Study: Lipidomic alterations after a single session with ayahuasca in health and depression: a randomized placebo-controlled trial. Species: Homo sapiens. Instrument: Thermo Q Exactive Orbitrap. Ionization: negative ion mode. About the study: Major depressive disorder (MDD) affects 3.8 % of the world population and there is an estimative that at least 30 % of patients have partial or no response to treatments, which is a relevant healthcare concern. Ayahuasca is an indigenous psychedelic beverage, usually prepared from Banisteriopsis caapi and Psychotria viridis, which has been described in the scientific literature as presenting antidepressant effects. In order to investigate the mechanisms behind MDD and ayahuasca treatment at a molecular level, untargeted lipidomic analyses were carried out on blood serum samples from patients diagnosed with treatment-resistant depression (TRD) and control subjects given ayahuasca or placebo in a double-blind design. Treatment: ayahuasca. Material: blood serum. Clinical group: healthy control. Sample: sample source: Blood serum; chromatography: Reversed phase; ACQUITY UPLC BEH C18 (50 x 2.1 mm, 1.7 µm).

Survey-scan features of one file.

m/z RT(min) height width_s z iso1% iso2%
213.016 9.74 1.2e5 15 - - -
225.113 9.74 1.2e5 12 - - -
336.952 9.74 1.1e5 14 - - -
345.228 9.74 9.0e4 22 - - -
169.929 9.75 3.4e5 44 - - -
141.011 9.75 2.5e5 24 - - -
217.089 9.75 1.8e5 38 - - -
113.061 9.75 1.4e5 30 - - -
178.095 9.75 1.1e5 13 - - -
817.579 9.75 9.0e4 4 - - -
141.012 9.76 1.9e5 7 - - -
209.969 9.76 1.6e5 27 - - -
301.981 9.76 1.5e5 3 - - -
199.134 9.76 1.5e5 20 - - -
520.242 9.76 1.3e5 8 - - -
275.150 9.76 1.2e5 4 - - -
301.129 9.76 1.1e5 8 - - -
390.295 9.76 9.9e4 6 - - -
313.130 9.76 9.2e4 3 - - -
734.554 9.78 2.4e5 18 - - -
234.158 9.78 1.7e5 60 - - -
215.129 9.78 1.5e5 12 - - -
748.332 9.78 1.4e5 10 - - -
346.879 9.78 1.3e5 19 - - -
226.145 9.78 1.2e5 20 - - -
442.980 9.78 1.2e5 20 - - -
412.981 9.78 1.1e5 10 - - -
411.348 9.78 1.0e5 6 - - -
828.283 9.78 9.7e4 6 - - -
461.240 9.78 9.1e4 8 - - -
201.077 9.79 1.4e5 12 - - -
213.113 9.79 1.2e5 6 - - -
282.252 9.79 1.2e5 4 - - -
333.156 9.79 1.1e5 9 - - -
407.266 9.79 1.0e5 15 - - -
313.931 9.80 2.5e5 44 - - -
227.129 9.80 1.6e5 13 - - -
216.989 9.80 1.6e5 26 - - -
197.963 9.80 1.4e5 4 - - -
359.085 9.80 1.1e5 4 - - -
